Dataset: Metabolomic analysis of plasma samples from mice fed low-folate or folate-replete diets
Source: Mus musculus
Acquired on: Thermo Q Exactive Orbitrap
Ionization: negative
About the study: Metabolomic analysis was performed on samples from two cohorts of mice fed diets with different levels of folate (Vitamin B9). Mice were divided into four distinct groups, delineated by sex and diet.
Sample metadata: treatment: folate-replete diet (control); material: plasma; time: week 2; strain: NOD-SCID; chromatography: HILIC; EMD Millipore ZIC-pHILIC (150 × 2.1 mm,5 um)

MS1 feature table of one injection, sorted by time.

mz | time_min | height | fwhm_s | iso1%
169.124 | 6.29 | 4.5e4 | 42 | -
450.027 | 6.29 | 4.1e4 | 18 | -
527.003 | 6.29 | 3.8e4 | 19 | -
396.117 | 6.31 | 1.6e5 | 11 | 21
493.146 | 6.31 | 1.2e5 | 13 | -
299.069 | 6.31 | 6.7e4 | 13 | -
205.160 | 6.31 | 5.4e4 | 157 | -
133.051 | 6.31 | 4.6e4 | 15 | -
794.560 | 6.31 | 4.0e4 | 36 | -
215.838 | 6.33 | 2.4e5 | 13 | -
300.987 | 6.33 | 1.3e5 | 9 | -
220.147 | 6.33 | 9.5e4 | 169 | -
418.099 | 6.33 | 7.3e4 | 12 | -
316.740 | 6.33 | 5.3e4 | 6 | -
86.025 | 6.33 | 4.4e4 | 12 | -
96.009 | 6.33 | 4.2e4 | 151 | -
126.905 | 6.35 | 3.4e5 | 10 | -
128.030 | 6.35 | 1.5e5 | 13 | -
226.802 | 6.35 | 1.4e5 | 12 | -
223.009 | 6.35 | 1.2e5 | 12 | -
217.836 | 6.35 | 1.1e5 | 13 | -
205.090 | 6.35 | 9.5e4 | 7 | -
257.079 | 6.35 | 6.3e4 | 12 | -
128.042 | 6.35 | 5.7e4 | 15 | -
342.168 | 6.35 | 5.7e4 | 15 | -
281.151 | 6.35 | 5.6e4 | 35 | -
167.108 | 6.35 | 5.5e4 | 34 | -
127.998 | 6.35 | 5.4e4 | 16 | -
466.309 | 6.35 | 4.8e4 | 42 | -
186.115 | 6.35 | 4.8e4 | 18 | -
159.067 | 6.35 | 4.7e4 | 152 | -
297.769 | 6.35 | 4.5e4 | 12 | -
351.131 | 6.35 | 4.4e4 | 27 | -
263.141 | 6.35 | 3.9e4 | 10 | -
299.991 | 6.35 | 3.8e4 | 7 | -
289.141 | 6.37 | 3.8e5 | 19 | 16
224.804 | 6.37 | 2.2e5 | 10 | -
150.018 | 6.37 | 1.5e5 | 19 | -
203.093 | 6.37 | 1.3e5 | 8 | -
129.033 | 6.37 | 9.8e4 | 15 | -
253.020 | 6.37 | 9.1e4 | 18 | -
425.113 | 6.37 | 5.7e4 | 14 | -
332.028 | 6.37 | 5.1e4 | 16 | -
295.771 | 6.37 | 5.0e4 | 12 | -
435.142 | 6.37 | 4.4e4 | 14 | -
396.867 | 6.37 | 4.2e4 | 25 | -
349.008 | 6.37 | 4.1e4 | 9 | -
348.023 | 6.37 | 4.1e4 | 18 | -
222.013 | 6.37 | 4.0e4 | 7 | -
887.567 | 6.39 | 2.1e5 | 46 | -
279.060 | 6.39 | 1.9e5 | 14 | -
415.175 | 6.39 | 1.5e5 | 19 | -
379.979 | 6.39 | 1.4e5 | 22 | -
857.526 | 6.39 | 1.3e5 | 34 | 47
339.124 | 6.39 | 1.3e5 | 18 | -
374.117 | 6.39 | 1.1e5 | 21 | -
455.026 | 6.39 | 1.1e5 | 20 | -
216.969 | 6.39 | 8.2e4 | 16 | -
265.094 | 6.39 | 7.1e4 | 21 | -
225.935 | 6.39 | 5.8e4 | 15 | -
962.667 | 6.39 | 5.8e4 | 18 | -
176.057 | 6.39 | 5.6e4 | 13 | -
121.041 | 6.39 | 5.3e4 | 20 | -
376.090 | 6.39 | 5.2e4 | 13 | -
671.203 | 6.39 | 4.4e4 | 11 | -
989.686 | 6.39 | 4.0e4 | 11 | -
188.037 | 6.39 | 3.9e4 | 27 | -
282.110 | 6.39 | 3.8e4 | 37 | -
445.130 | 6.41 | 1.6e5 | 12 | 24
465.306 | 6.41 | 1.2e5 | 50 | -
162.078 | 6.41 | 1.1e5 | 13 | -
437.016 | 6.41 | 1.0e5 | 15 | -
640.246 | 6.41 | 1.0e5 | 16 | 38
100.041 | 6.41 | 9.0e4 | 19 | -
580.182 | 6.41 | 7.9e4 | 12 | -
218.047 | 6.41 | 6.9e4 | 15 | -
89.028 | 6.41 | 5.8e4 | 26 | -
74.025 | 6.41 | 4.9e4 | 29 | -
883.541 | 6.41 | 4.7e4 | 42 | -
338.053 | 6.41 | 4.5e4 | 7 | -
325.186 | 6.41 | 4.4e4 | 57 | -
308.015 | 6.41 | 4.3e4 | 19 | -
565.198 | 6.41 | 4.3e4 | 7 | -
236.950 | 6.41 | 4.0e4 | 9 | -
310.903 | 6.41 | 3.6e4 | 26 | -
136.864 | 6.43 | 3.2e5 | 54 | -
142.067 | 6.43 | 3.0e5 | 14 | -
407.174 | 6.43 | 2.9e5 | 12 | 28
204.081 | 6.43 | 2.0e5 | 14 | -
159.093 | 6.43 | 1.4e5 | 14 | -
128.032 | 6.43 | 1.2e5 | 8 | -
241.039 | 6.43 | 1.2e5 | 22 | -
861.557 | 6.43 | 9.8e4 | 36 | 46
153.055 | 6.43 | 9.2e4 | 14 | -
156.054 | 6.43 | 8.1e4 | 16 | -
960.653 | 6.43 | 6.8e4 | 15 | 67
386.183 | 6.43 | 6.3e4 | 16 | -
370.083 | 6.43 | 5.9e4 | 14 | -
130.067 | 6.43 | 5.3e4 | 19 | -
141.092 | 6.43 | 5.0e4 | 160 | -
137.025 | 6.43 | 4.4e4 | 65 | -
242.104 | 6.43 | 4.3e4 | 36 | -
98.398 | 6.43 | 4.2e4 | 24 | -
766.545 | 6.43 | 4.1e4 | 61 | -
227.129 | 6.43 | 4.0e4 | 11 | -
311.115 | 6.43 | 3.6e4 | 41 | -
203.074 | 6.45 | 2.4e5 | 16 | -
140.987 | 6.45 | 1.8e5 | 13 | -
655.230 | 6.45 | 1.2e5 | 12 | 41
888.573 | 6.45 | 8.6e4 | 35 | -
186.057 | 6.45 | 7.2e4 | 15 | -
988.683 | 6.45 | 5.2e4 | 12 | -
408.975 | 6.45 | 5.2e4 | 18 | -
241.109 | 6.45 | 5.0e4 | 39 | -
269.213 | 6.45 | 3.9e4 | 129 | -
227.932 | 6.45 | 3.8e4 | 11 | -
337.899 | 6.45 | 3.7e4 | 32 | -
311.101 | 6.45 | 3.6e4 | 11 | -
330.998 | 6.47 | 1.9e5 | 22 | -
142.999 | 6.47 | 1.1e5 | 21 | -
403.046 | 6.47 | 8.0e4 | 14 | -
203.160 | 6.47 | 6.6e4 | 9 | -
117.054 | 6.47 | 6.3e4 | 19 | -
385.035 | 6.47 | 5.1e4 | 15 | -
361.969 | 6.47 | 4.9e4 | 22 | -
173.082 | 6.47 | 4.5e4 | 22 | -
484.994 | 6.47 | 3.5e4 | 23 | -
296.115 | 6.47 | 3.5e4 | 92 | -
725.516 | 6.47 | 3.4e4 | 9 | -
320.063 | 6.49 | 1.1e5 | 16 | -
451.137 | 6.49 | 9.0e4 | 19 | -
330.001 | 6.49 | 4.0e4 | 16 | -
311.170 | 6.49 | 3.5e4 | 7 | -
232.925 | 6.51 | 3.2e5 | 26 | -
310.097 | 6.51 | 2.6e5 | 16 | -
253.051 | 6.51 | 1.2e5 | 14 | -
328.024 | 6.51 | 1.1e5 | 25 | -
276.932 | 6.51 | 7.7e4 | 29 | -
380.131 | 6.51 | 5.6e4 | 18 | -
233.925 | 6.51 | 5.3e4 | 23 | -
860.545 | 6.51 | 4.4e4 | 11 | -
259.921 | 6.51 | 4.2e4 | 45 | -
90.954 | 6.51 | 3.8e4 | 15 | -
136.992 | 6.53 | 6.0e4 | 49 | -
190.055 | 6.53 | 5.9e4 | 14 | -
205.868 | 6.53 | 5.6e4 | 66 | -
349.092 | 6.53 | 4.7e4 | 26 | -
95.025 | 6.53 | 4.1e4 | 126 | -
619.303 | 6.53 | 4.1e4 | 9 | -
155.072 | 6.53 | 3.7e4 | 21 | -
909.555 | 6.53 | 3.5e4 | 20 | -
322.010 | 6.55 | 2.4e5 | 32 | -
392.127 | 6.55 | 1.0e5 | 27 | -
316.111 | 6.55 | 8.4e4 | 18 | -
337.143 | 6.55 | 8.4e4 | 25 | -
324.074 | 6.55 | 6.9e4 | 19 | -
292.892 | 6.55 | 5.7e4 | 24 | -
185.119 | 6.55 | 4.5e4 | 33 | -
219.171 | 6.55 | 3.8e4 | 34 | -
280.087 | 6.55 | 3.7e4 | 16 | -
235.122 | 6.55 | 3.6e4 | 18 | -
281.032 | 6.55 | 3.5e4 | 22 | -
122.073 | 6.55 | 3.4e4 | 9 | -
265.058 | 6.56 | 1.5e5 | 27 | -
182.013 | 6.56 | 1.3e5 | 12 | -
352.108 | 6.56 | 5.6e4 | 40 | -
411.091 | 6.56 | 5.4e4 | 32 | -
229.156 | 6.58 | 9.7e4 | 22 | -
495.120 | 6.60 | 4.2e5 | 22 | -
201.114 | 6.60 | 1.3e5 | 27 | -
156.067 | 6.60 | 5.4e4 | 80 | -
414.109 | 6.60 | 5.3e4 | 8 | -
331.030 | 6.60 | 4.3e4 | 18 | -
348.088 | 6.62 | 3.8e5 | 22 | -
296.764 | 6.62 | 9.2e4 | 39 | -
159.030 | 6.62 | 6.8e4 | 19 | -
208.935 | 6.62 | 5.1e4 | 32 | -
121.051 | 6.62 | 4.9e4 | 8 | -
280.904 | 6.62 | 4.6e4 | 12 | -
419.012 | 6.62 | 4.0e4 | 80 | -
220.937 | 6.62 | 3.8e4 | 17 | -
402.135 | 6.62 | 3.7e4 | 15 | -
189.089 | 6.64 | 6.2e4 | 14 | -
298.914 | 6.64 | 5.3e4 | 12 | -
145.062 | 6.64 | 4.6e4 | 12 | -
173.540 | 6.64 | 4.2e4 | 24 | -
496.124 | 6.66 | 1.0e5 | 22 | -
142.051 | 6.66 | 5.7e4 | 36 | -
317.996 | 6.66 | 3.7e4 | 6 | -
156.944 | 6.66 | 3.4e4 | 17 | -
127.052 | 6.68 | 6.0e4 | 26 | -
150.068 | 6.68 | 5.6e4 | 15 | -
277.145 | 6.68 | 5.1e4 | 138 | -
82.030 | 6.68 | 4.5e4 | 22 | -
249.008 | 6.70 | 1.1e5 | 15 | -
192.034 | 6.70 | 4.0e4 | 13 | -
113.036 | 6.70 | 4.0e4 | 50 | -
264.061 | 6.70 | 3.9e4 | 14 | -
169.062 | 6.70 | 3.9e4 | 15 | -
89.027 | 6.70 | 3.5e4 | 6 | -
242.079 | 6.72 | 4.1e5 | 13 | 9
144.031 | 6.72 | 3.4e5 | 13 | -
126.987 | 6.72 | 2.8e5 | 4 | -
126.020 | 6.72 | 1.8e5 | 13 | -
340.105 | 6.72 | 1.3e5 | 16 | -
301.141 | 6.72 | 9.4e4 | 21 | -
79.957 | 6.72 | 9.2e4 | 14 | -
194.058 | 6.72 | 9.1e4 | 15 | -
320.174 | 6.72 | 4.7e4 | 20 | -
116.960 | 6.72 | 3.5e4 | 14 | -
367.152 | 6.74 | 8.5e4 | 14 | -
277.074 | 6.74 | 8.4e4 | 11 | -
180.053 | 6.74 | 8.1e4 | 11 | -
185.057 | 6.74 | 5.0e4 | 18 | -
224.093 | 6.74 | 3.8e4 | 39 | -
141.067 | 6.76 | 7.8e4 | 13 | -
461.161 | 6.76 | 4.1e4 | 95 | -
209.024 | 6.76 | 3.5e4 | 9 | -
194.906 | 6.78 | 2.6e5 | 5 | -
308.078 | 6.78 | 2.4e5 | 14 | 19
116.929 | 6.78 | 1.6e5 | 6 | -
124.987 | 6.78 | 1.3e5 | 9 | -
298.957 | 6.78 | 1.0e5 | 13 | -
187.025 | 6.78 | 8.4e4 | 26 | -
312.113 | 6.78 | 7.4e4 | 14 | -
202.969 | 6.78 | 7.1e4 | 13 | -
217.053 | 6.78 | 6.6e4 | 16 | -
285.046 | 6.78 | 5.8e4 | 16 | -
633.179 | 6.78 | 4.9e4 | 137 | -
445.016 | 6.78 | 4.8e4 | 12 | -
249.079 | 6.78 | 4.2e4 | 7 | -
159.078 | 6.78 | 4.0e4 | 16 | -
187.867 | 6.78 | 3.8e4 | 21 | -
172.993 | 6.78 | 3.4e4 | 27 | -
303.121 | 6.80 | 4.6e5 | 19 | 12
300.987 | 6.80 | 3.8e5 | 16 | -
318.997 | 6.80 | 2.0e5 | 15 | -
163.054 | 6.80 | 1.7e5 | 13 | -
199.098 | 6.80 | 1.2e5 | 25 | -
299.990 | 6.80 | 9.7e4 | 16 | -
264.161 | 6.80 | 9.2e4 | 133 | -
201.035 | 6.80 | 8.6e4 | 12 | -
378.965 | 6.80 | 8.5e4 | 18 | -
289.017 | 6.80 | 8.1e4 | 16 | -
386.082 | 6.80 | 8.0e4 | 12 | -
376.935 | 6.80 | 7.4e4 | 15 | -
229.034 | 6.80 | 7.4e4 | 15 | -
124.998 | 6.80 | 6.5e4 | 14 | -
277.016 | 6.80 | 5.8e4 | 13 | -
127.040 | 6.80 | 4.5e4 | 46 | -
122.025 | 6.80 | 4.1e4 | 55 | -
93.019 | 6.80 | 4.0e4 | 139 | -
304.035 | 6.80 | 3.8e4 | 15 | -
404.980 | 6.80 | 3.8e4 | 13 | -
101.025 | 6.82 | 4.6e5 | 15 | -
335.116 | 6.82 | 4.1e5 | 11 | 15
367.038 | 6.82 | 3.4e5 | 12 | 11
222.013 | 6.82 | 1.7e5 | 16 | -
334.120 | 6.82 | 1.3e5 | 9 | -
186.018 | 6.82 | 6.4e4 | 26 | -
431.105 | 6.82 | 6.2e4 | 13 | -
97.030 | 6.82 | 6.0e4 | 13 | -
74.025 | 6.82 | 5.9e4 | 12 | -
353.127 | 6.82 | 5.7e4 | 9 | -
222.099 | 6.82 | 5.2e4 | 21 | -
144.046 | 6.82 | 5.0e4 | 97 | -
170.083 | 6.82 | 4.8e4 | 74 | -
106.981 | 6.82 | 4.1e4 | 6 | -
336.080 | 6.82 | 4.0e4 | 13 | -
175.062 | 6.82 | 3.8e4 | 40 | -
158.047 | 6.82 | 3.4e4 | 8 | -
345.013 | 6.84 | 3.1e5 | 16 | 14
290.094 | 6.84 | 2.5e5 | 12 | -
196.073 | 6.84 | 2.1e5 | 16 | -
246.067 | 6.84 | 2.0e5 | 9 | -
267.035 | 6.84 | 1.9e5 | 15 | -
131.035 | 6.84 | 1.7e5 | 15 | -
125.991 | 6.84 | 1.6e5 | 13 | -
145.051 | 6.84 | 1.2e5 | 18 | -
71.014 | 6.84 | 9.4e4 | 18 | -
265.148 | 6.84 | 8.8e4 | 53 | -
344.017 | 6.84 | 8.0e4 | 16 | -
203.054 | 6.84 | 6.9e4 | 13 | -
83.014 | 6.84 | 6.9e4 | 16 | -
455.159 | 6.84 | 6.5e4 | 8 | -
349.113 | 6.84 | 6.2e4 | 11 | -
499.185 | 6.84 | 5.8e4 | 8 | -
112.052 | 6.84 | 4.6e4 | 65 | -
224.009 | 6.84 | 4.4e4 | 11 | -
404.124 | 6.84 | 4.3e4 | 12 | -
224.028 | 6.84 | 4.3e4 | 22 | -
361.082 | 6.84 | 3.9e4 | 8 | -
413.094 | 6.84 | 3.9e4 | 19 | -
283.802 | 6.84 | 3.8e4 | 51 | -
405.146 | 6.84 | 3.7e4 | 19 | -
279.129 | 6.84 | 3.5e4 | 14 | -
387.078 | 6.86 | 2.9e5 | 11 | 15
199.038 | 6.86 | 2.3e5 | 13 | -
79.957 | 6.86 | 1.4e5 | 13 | -
167.035 | 6.86 | 1.3e5 | 13 | -
143.035 | 6.86 | 1.3e5 | 18 | -
374.150 | 6.86 | 1.0e5 | 13 | -
122.976 | 6.86 | 9.5e4 | 22 | -
160.992 | 6.86 | 9.2e4 | 14 | -
294.103 | 6.86 | 6.5e4 | 20 | -
234.935 | 6.86 | 6.2e4 | 15 | -
318.001 | 6.86 | 5.9e4 | 12 | -
465.056 | 6.86 | 5.3e4 | 11 | -
368.071 | 6.86 | 5.1e4 | 9 | -
203.042 | 6.86 | 5.0e4 | 14 | -
225.969 | 6.86 | 4.6e4 | 12 | -
201.018 | 6.86 | 4.4e4 | 18 | -
179.002 | 6.86 | 3.7e4 | 13 | -
145.032 | 6.86 | 3.4e4 | 15 | -
374.088 | 6.86 | 3.4e4 | 11 | -
113.025 | 6.88 | 3.9e5 | 14 | -
130.051 | 6.88 | 1.7e5 | 14 | -
125.025 | 6.88 | 7.1e4 | 18 | -
155.108 | 6.88 | 6.6e4 | 102 | -
125.029 | 6.88 | 6.5e4 | 12 | -
266.039 | 6.88 | 6.0e4 | 14 | -
241.010 | 6.88 | 5.8e4 | 15 | -
185.869 | 6.88 | 5.6e4 | 111 | -
207.069 | 6.88 | 5.0e4 | 15 | -
311.043 | 6.88 | 5.0e4 | 11 | -
239.093 | 6.88 | 4.1e4 | 119 | -
249.025 | 6.88 | 4.0e4 | 14 | -
126.056 | 6.88 | 3.9e4 | 93 | -
317.019 | 6.88 | 3.5e4 | 9 | -
194.869 | 6.90 | 4.5e5 | 161 | -
143.108 | 6.90 | 3.6e5 | 203 | -
93.046 | 6.90 | 2.7e5 | 13 | -
294.766 | 6.90 | 1.2e5 | 42 | -
163.068 | 6.90 | 1.2e5 | 18 | -
301.006 | 6.90 | 9.9e4 | 19 | -
292.768 | 6.90 | 8.1e4 | 39 | -
158.083 | 6.90 | 7.0e4 | 20 | -
219.019 | 6.90 | 5.0e4 | 13 | -
174.017 | 6.90 | 4.7e4 | 14 | -
236.933 | 6.90 | 4.5e4 | 12 | -
301.987 | 6.90 | 4.5e4 | 18 | -
365.137 | 6.90 | 4.2e4 | 16 | -
264.088 | 6.90 | 4.1e4 | 16 | -
174.060 | 6.90 | 3.8e4 | 15 | -
186.115 | 6.90 | 3.6e4 | 19 | -
141.056 | 6.90 | 3.5e4 | 38 | -
135.945 | 6.90 | 3.4e4 | 65 | -
159.018 | 6.90 | 3.3e4 | 11 | -
278.125 | 6.92 | 2.2e5 | 16 | -
369.062 | 6.92 | 1.8e5 | 8 | 20
173.094 | 6.92 | 9.0e4 | 15 | -
92.022 | 6.92 | 6.0e4 | 147 | -
256.095 | 6.92 | 5.5e4 | 14 | -
152.036 | 6.92 | 5.0e4 | 164 | -
183.042 | 6.92 | 4.4e4 | 9 | -
307.085 | 6.92 | 3.6e4 | 6 | -
221.183 | 6.92 | 3.5e4 | 86 | -
153.031 | 6.94 | 4.3e5 | 14 | 6
172.008 | 6.94 | 1.8e5 | 12 | -
216.100 | 6.96 | 2.8e5 | 16 | 9
116.929 | 6.96 | 1.6e5 | 6 | -
265.045 | 6.96 | 1.4e5 | 14 | -
257.115 | 6.96 | 5.8e4 | 17 | -
89.026 | 6.96 | 5.6e4 | 9 | -
184.062 | 6.96 | 5.4e4 | 143 | -
244.060 | 6.96 | 3.6e4 | 9 | -
110.025 | 6.98 | 4.6e4 | 93 | -
287.151 | 6.98 | 4.1e4 | 22 | -
226.109 | 6.98 | 3.9e4 | 101 | -
116.960 | 7.00 | 3.9e4 | 104 | -
395.033 | 7.02 | 3.7e4 | 14 | -
230.104 | 7.04 | 2.3e5 | 19 | 11
161.010 | 7.04 | 1.2e5 | 13 | -
277.218 | 7.06 | 3.5e4 | 14 | -
868.411 | 7.08 | 3.0e5 | 39 | -
376.072 | 7.08 | 8.3e4 | 15 | -
254.104 | 7.10 | 5.6e4 | 75 | -
194.906 | 7.12 | 2.1e5 | 18 | -
128.072 | 7.12 | 1.4e5 | 13 | -
116.067 | 7.12 | 9.5e4 | 5 | -
233.078 | 7.13 | 1.3e5 | 12 | -
197.082 | 7.13 | 7.3e4 | 20 | -
243.088 | 7.13 | 5.6e4 | 100 | -
249.150 | 7.13 | 5.5e4 | 172 | -
384.179 | 7.13 | 4.8e4 | 17 | -
116.065 | 7.13 | 4.2e4 | 12 | -
269.104 | 7.13 | 4.2e4 | 125 | -
114.902 | 7.13 | 3.6e4 | 48 | -
868.983 | 7.15 | 4.0e5 | 44 | -
75.009 | 7.15 | 3.0e5 | 14 | -
143.047 | 7.15 | 1.4e5 | 13 | -
760.109 | 7.15 | 7.5e4 | 43 | -
215.068 | 7.15 | 7.4e4 | 13 | -
189.077 | 7.15 | 7.0e4 | 30 | -
181.088 | 7.15 | 4.3e4 | 145 | -
269.055 | 7.15 | 3.8e4 | 11 | -
869.126 | 7.17 | 3.5e5 | 34 | -
281.113 | 7.17 | 8.9e4 | 20 | -
241.120 | 7.17 | 8.0e4 | 17 | -
157.026 | 7.17 | 7.9e4 | 9 | -
